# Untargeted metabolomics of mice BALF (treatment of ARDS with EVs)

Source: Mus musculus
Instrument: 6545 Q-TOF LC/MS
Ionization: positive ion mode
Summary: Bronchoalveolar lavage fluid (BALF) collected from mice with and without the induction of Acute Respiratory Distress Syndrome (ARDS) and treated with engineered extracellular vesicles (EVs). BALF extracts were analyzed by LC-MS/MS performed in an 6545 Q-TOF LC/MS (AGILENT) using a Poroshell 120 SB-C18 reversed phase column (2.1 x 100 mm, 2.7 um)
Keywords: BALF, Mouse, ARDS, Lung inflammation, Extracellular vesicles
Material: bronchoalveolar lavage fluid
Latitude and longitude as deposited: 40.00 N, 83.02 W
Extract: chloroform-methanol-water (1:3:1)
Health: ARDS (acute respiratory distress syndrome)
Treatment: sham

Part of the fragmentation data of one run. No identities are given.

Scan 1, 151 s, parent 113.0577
strong (>30%): 57.0444 60.9838 64.9963 68.9843 76.9294 78.9845 84.9606
medium (5-30%): 56.9659 57.0781 62.9814 76.9612 77.0759 79.0032

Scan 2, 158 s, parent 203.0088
strong (>30%): 156.9782 164.9330 203.0083
medium (5-30%): 82.9458 83.0489 134.9369 144.9870 152.9819 157.0358 164.9454 166.9913 168.9150 170.9671 180.9658

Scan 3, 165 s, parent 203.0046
strong (>30%): 56.9660 110.9758 138.9721 156.9803
medium (5-30%): 66.9864 151.0113
weak (<5%): 80.9484 85.9433 124.9405

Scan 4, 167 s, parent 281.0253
strong (>30%): 162.9983
medium (5-30%): 62.9811 185.8804 202.9836 217.0061
weak (<5%): 136.9314 154.0814 235.0092 244.8683

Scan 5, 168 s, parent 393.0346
strong (>30%): 156.9816 320.9036
medium (5-30%): 131.0052 230.9547 244.8883 256.8765 256.9935 260.9993 275.0074 285.9031 299.9624 310.8498 321.8531 354.9117

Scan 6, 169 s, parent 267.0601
strong (>30%): 95.9197 96.9980 124.9904 135.0141 136.9306 142.0217 143.0419 169.0112 180.9433 214.0558 230.9013 234.9056 238.9709 267.0565

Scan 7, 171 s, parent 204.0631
strong (>30%): 57.0442 85.0276 98.9858 134.0782 158.1272 204.0650
medium (5-30%): 71.0487 71.0627 75.0310 141.9341 154.9732 155.0614 157.9835

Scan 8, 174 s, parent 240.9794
strong (>30%): 136.9312
medium (5-30%): 118.9186 160.8976 204.8868 209.0933
weak (<5%): 58.0634 123.0139 196.0918

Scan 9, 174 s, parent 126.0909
strong (>30%): 126.0920
weak (<5%): 69.0306 98.0132

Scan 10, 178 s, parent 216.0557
strong (>30%): 216.0573
medium (5-30%): 187.9008
weak (<5%): 86.0958 140.1575 183.9229 184.2176 194.7752 198.9731

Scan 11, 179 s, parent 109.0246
strong (>30%): 90.9792 109.0251
medium (5-30%): 76.9250 78.9828 79.0103 90.9023 107.0078

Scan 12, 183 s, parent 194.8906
strong (>30%): 194.8901
medium (5-30%): 58.0644 112.9636 136.0431 159.0508 162.9112 174.9787 176.9776 177.0186
weak (<5%): 135.0010 163.0668 177.0491
